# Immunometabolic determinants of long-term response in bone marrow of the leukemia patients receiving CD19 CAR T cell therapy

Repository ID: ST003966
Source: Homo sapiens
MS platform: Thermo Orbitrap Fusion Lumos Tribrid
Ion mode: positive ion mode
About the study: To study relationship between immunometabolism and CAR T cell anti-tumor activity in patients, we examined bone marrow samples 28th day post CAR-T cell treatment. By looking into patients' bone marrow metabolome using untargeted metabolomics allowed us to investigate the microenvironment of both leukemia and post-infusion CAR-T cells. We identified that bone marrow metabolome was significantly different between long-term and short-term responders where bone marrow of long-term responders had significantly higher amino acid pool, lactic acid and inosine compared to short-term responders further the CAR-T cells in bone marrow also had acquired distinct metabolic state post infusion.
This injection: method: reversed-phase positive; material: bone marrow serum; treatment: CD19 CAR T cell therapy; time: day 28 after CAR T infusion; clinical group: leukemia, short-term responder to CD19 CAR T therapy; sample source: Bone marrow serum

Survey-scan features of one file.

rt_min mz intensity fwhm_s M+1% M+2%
10.20 606.4260 1.0e6 8 - -
10.20 261.2425 9.3e5 4 - -
10.21 355.2842 4.0e6 3 - -
10.21 313.2739 2.7e6 4 - -
10.21 702.5352 2.6e6 5 39 -
10.21 395.2768 2.3e6 3 - -
10.21 813.5725 2.0e6 7 84 -
10.21 533.7180 1.6e6 2 - -
10.21 612.4354 1.1e6 6 - -
10.21 699.4797 1.1e6 9 - -
10.21 704.7359 1.1e6 6 - -
10.21 753.5222 1.0e6 5 - -
10.21 530.8700 9.0e5 8 - -
10.22 480.3084 2.1e6 3 - -
10.22 615.4402 1.4e6 12 - -
10.22 776.2322 1.1e6 14 - -
10.22 721.4913 1.0e6 4 - -
10.22 597.7608 9.0e5 8 - -
10.23 696.4999 6.6e6 8 66 -
10.23 116.9619 6.1e6 6 - -
10.23 848.6299 4.3e6 7 49 17
10.23 791.5597 3.0e6 7 - -
10.23 602.4432 2.3e6 6 - -
10.23 519.8793 2.1e6 8 - -
10.23 675.1405 9.7e5 9 - -
10.23 101.5087 2.4e6 71 - -
10.23 592.9269 2.1e6 8 56 -
10.23 420.2480 1.7e6 11 68 -
10.23 813.6844 1.0e6 19 - -
10.23 661.1336 9.5e5 3 - -
10.23 777.2340 9.1e5 7 - -
10.24 165.9909 1.5e6 55 - -
10.24 666.4747 1.0e6 4 - -
10.25 704.5780 5.0e6 71 - -
10.25 792.0616 2.3e6 7 - -
10.25 994.7241 2.2e6 7 - -
10.25 124.0869 2.1e6 7 - -
10.25 687.9862 1.2e6 9 89 -
10.25 698.9774 9.3e5 6 - -
10.25 709.1627 8.8e5 13 - -
10.25 604.4194 8.7e5 3 - -
10.26 769.5481 3.6e6 8 91 -
10.26 340.0952 1.6e6 6 - -
10.26 612.1019 1.3e6 10 - -
10.26 340.5943 1.2e6 9 - -
10.26 339.5957 9.6e5 6 - -
10.27 506.3795 4.5e6 7 55 -
10.27 144.9821 3.6e6 9 - -
10.27 355.2843 3.6e6 3 - -
10.27 287.6336 2.2e6 6 37 -
10.27 290.6303 1.1e6 6 - -
10.27 240.0996 1.0e6 6 - -
10.27 842.5946 1.0e6 5 - -
10.27 665.9742 1.0e6 4 - -
10.28 577.2582 6.7e6 6 39 -
10.28 808.4663 3.5e6 3 93 -
10.28 184.0734 2.5e6 7 - -
10.28 832.5832 2.4e6 61 - -
10.28 1068.1308 2.1e6 3 84 -
10.28 1301.8994 2.0e6 6 59 43
10.28 473.3629 1.8e6 2 - -
10.28 667.4130 1.6e6 6 132 -
10.28 807.9664 1.5e6 4 - -
10.28 597.0915 1.3e6 7 95 -
10.28 1063.6708 1.3e6 3 - -
10.28 927.0768 1.3e6 4 99 -
10.28 730.5943 1.2e6 29 - -
10.28 1061.6535 1.2e6 3 - -
10.28 483.2485 1.2e6 3 - -
10.28 864.6060 1.0e6 9 - -
10.28 130.0843 1.0e6 6 - -
10.28 631.1138 9.8e5 5 - -
10.28 995.7269 9.0e5 6 - -
10.28 777.5393 8.9e5 11 - -
10.29 579.4267 6.7e6 8 69 -
10.29 674.9887 4.9e6 7 14 -
10.29 327.2507 4.0e6 3 - -
10.29 502.3298 2.6e6 4 - -
10.29 576.7595 1.9e6 4 - -
10.29 939.5796 1.9e6 4 105 -
10.29 306.2723 1.8e6 3 - -
10.29 658.5104 1.6e6 5 - -
10.29 1277.9017 1.5e6 4 76 -
10.29 705.5815 1.3e6 35 - -
10.29 577.7583 1.3e6 5 - -
10.29 1043.7016 1.3e6 11 - -
10.29 692.9215 1.3e6 6 - -
10.29 622.2653 1.2e6 5 - -
10.29 582.4154 1.2e6 7 111 -
10.29 689.5592 9.6e5 21 - -
10.29 666.9085 8.8e5 9 - -
10.30 679.9149 4.3e6 5 73 -
10.30 113.0167 2.9e6 63 - -
10.30 290.1338 2.3e6 6 - -
10.30 679.4138 2.1e6 7 - -
10.30 497.8665 1.6e6 7 - -
10.30 341.0940 1.1e6 5 - -
10.30 603.9178 1.1e6 7 - -
10.30 630.4796 1.0e6 2 - -
10.30 843.0950 1.0e6 5 - -
10.31 804.6041 2.9e6 6 52 -
10.32 747.5339 4.2e6 8 78 -
10.32 570.9134 1.6e6 9 79 -
10.32 586.4533 1.4e6 2 - -
10.33 116.9619 6.0e6 10 - -
10.33 652.4739 5.4e6 7 77 -
10.33 484.3663 2.2e6 8 57 -
10.33 950.6983 2.0e6 7 53 -
10.33 530.3243 1.9e6 3 - -
10.33 567.7404 1.5e6 7 69 -
10.33 728.5042 1.0e6 15 - -
10.33 558.4169 9.7e5 5 - -
10.33 337.1669 8.8e5 29 - -
10.34 730.5382 5.7e6 66 - -
10.34 542.4263 2.0e6 2 - -
10.34 766.5305 1.8e6 3 45 -
10.34 551.3156 1.4e6 9 - -
10.35 227.2007 3.6e6 2 - -
10.35 726.0223 3.4e6 7 - -
10.35 269.1169 1.7e6 2 - -
10.35 339.2893 1.6e6 7 - -
10.35 350.2900 1.5e6 2 - -
10.35 355.2457 1.4e6 3 - -
10.35 643.9615 1.4e6 6 - -
10.35 550.3164 1.3e6 6 - -
10.35 820.5820 1.3e6 8 - -
10.35 475.8532 1.0e6 6 67 -
10.35 673.5276 9.8e5 24 - -
10.35 537.2269 8.7e5 3 - -
10.36 722.5029 1.5e6 5 - -
10.37 178.2901 2.9e6 5 - -
10.37 255.0839 2.7e6 3 - -
10.37 678.4772 1.7e6 3 - -
10.37 550.8152 1.6e6 10 - -
10.37 548.9003 1.5e6 7 83 -
10.37 621.9477 1.0e6 8 - -
10.37 616.4392 9.7e5 11 154 -
10.38 701.5593 6.9e6 74 - -
10.38 557.4134 4.6e6 8 74 -
10.38 725.5208 4.0e6 7 32 -
10.38 731.5415 2.8e6 54 - -
10.38 634.4513 2.0e6 3 49 -
10.38 320.1679 1.6e6 12 - -
10.38 768.5528 1.3e6 14 - -
10.38 766.5745 1.3e6 55 - -
10.38 379.7427 1.0e6 43 - -
10.38 821.0822 9.7e5 12 - -
10.38 503.3329 9.4e5 9 - -
10.39 787.6032 3.2e6 81 - -
10.39 590.4262 2.1e6 3 38 -
10.39 311.6618 3.0e6 13 - -
10.39 798.5667 1.9e6 7 102 -
10.40 630.4606 5.1e6 7 70 -
10.40 702.5628 3.1e6 64 - -
10.40 906.6718 2.2e6 6 37 -
10.40 546.4003 1.9e6 3 - -
10.40 601.7646 1.1e6 7 - -
10.40 526.8867 9.0e5 8 - -
10.40 694.8202 8.9e5 5 - -
10.40 506.3598 8.8e5 18 - -
10.41 681.9290 1.8e6 6 - -
10.41 311.1626 1.8e6 18 - -
10.41 403.1366 1.4e6 2 - -
10.41 112.5196 1.4e6 20 - -
10.41 143.9809 1.3e6 56 - -
10.41 140.9911 1.2e6 31 - -
10.41 745.5569 1.2e6 27 - -
10.41 792.5900 1.0e6 44 - -
10.41 552.8317 9.6e5 7 - -
10.41 458.3478 9.3e5 4 - -
10.41 680.1461 8.8e5 11 - -
10.42 178.2876 4.7e6 2 - -
10.42 124.0869 2.8e6 10 - -
10.42 729.5906 2.3e6 69 - -
10.42 502.3737 1.6e6 4 - -
10.42 669.9298 1.2e6 6 - -
10.42 208.0153 1.2e6 52 - -
10.42 627.2951 1.1e6 15 - -
10.42 772.5317 9.8e5 8 - -
10.42 812.6151 8.9e5 40 - -
10.43 703.5077 3.7e6 8 77 -
10.43 535.4002 3.1e6 8 64 -
10.43 608.9495 2.4e6 8 - -
10.43 312.1624 1.3e6 14 - -
10.43 811.0294 1.1e6 17 81 -
10.43 699.1593 9.2e5 14 - -
10.44 438.2980 4.2e6 3 24 -
10.44 228.2324 3.3e6 4 21 -
10.44 675.5434 1.7e6 89 43 -
10.45 776.5553 2.0e6 6 91 -
10.45 380.3007 1.1e6 4 - -
10.46 608.4476 5.0e6 8 - -
10.46 681.4946 2.9e6 7 87 -
10.46 419.7487 1.6e6 2 - -
10.46 303.6448 9.2e5 8 - -
10.47 285.9090 1.0e6 51 - -
10.48 304.1440 1.0e6 10 - -
10.48 511.3408 1.0e6 16 - -
10.49 116.9619 5.9e6 6 - -
10.49 754.5405 2.7e6 10 - -
